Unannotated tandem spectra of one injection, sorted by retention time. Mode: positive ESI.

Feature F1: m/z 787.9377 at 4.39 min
# major
187.1424, 229.1525
# moderate
215.1370, 230.1555
# minor
188.1460, 431.2101, 439.2899, 494.2336, 607.3162, 787.9373

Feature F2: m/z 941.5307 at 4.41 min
# major
136.0747, 292.1270, 421.1691, 941.5304
# moderate
169.1325, 181.0957, 231.1683, 441.3049, 730.3727, 730.9480

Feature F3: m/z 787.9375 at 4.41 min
# major
187.1424, 229.1536
# moderate
215.1370, 230.1555, 431.2095
# minor
70.0675, 183.1505, 188.1463, 316.1801, 427.2571

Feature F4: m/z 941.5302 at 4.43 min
# major
136.0744, 292.1269, 421.1688, 941.5289
# moderate
169.1321, 181.0951, 197.1264, 231.1685, 275.1001, 441.3040

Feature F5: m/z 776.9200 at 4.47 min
# major
199.1054, 227.1014, 397.2426, 475.2188, 583.3225
# moderate
298.1757, 326.1668, 342.1786, 455.2615, 496.3111

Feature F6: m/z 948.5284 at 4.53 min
# major
279.1317, 307.1266, 948.5292
# moderate
169.1313, 197.1274, 211.1426, 231.1679, 436.1666, 441.3033, 730.9471

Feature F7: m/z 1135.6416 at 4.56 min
# major
307.1986, 335.1948, 441.3036, 725.3454, 755.3563, 1108.1227, 1108.6239, 1109.1252
# moderate
317.1840, 756.3606

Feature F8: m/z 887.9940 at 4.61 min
# major
229.1521
# moderate
173.1262, 187.1420, 201.1202, 230.1561, 284.1605, 302.1682, 397.2415, 439.2888, 473.2703

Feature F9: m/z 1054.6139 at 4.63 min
# major
647.3348, 1054.6136
# moderate
136.0741, 227.1733, 292.1266, 390.2358, 421.1687, 441.3037, 518.2938, 648.3393

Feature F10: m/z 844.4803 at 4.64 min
# major
187.1425, 211.1412, 215.1371, 342.2346
# moderate
136.0749, 169.1322, 183.1474, 343.2384, 431.2123, 583.3171

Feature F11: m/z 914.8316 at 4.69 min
# major
227.1009, 340.1606, 453.2402, 475.2179, 583.3183, 653.3600
# moderate
326.1696, 342.1795, 638.3464, 654.3616

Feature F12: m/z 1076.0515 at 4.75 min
# major
640.3636
# moderate
323.1690, 392.1903, 395.2256, 410.1985, 491.2589, 509.2693, 526.2653, 641.3640, 673.3323

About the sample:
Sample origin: Mus musculus
Instrument: impact
Method: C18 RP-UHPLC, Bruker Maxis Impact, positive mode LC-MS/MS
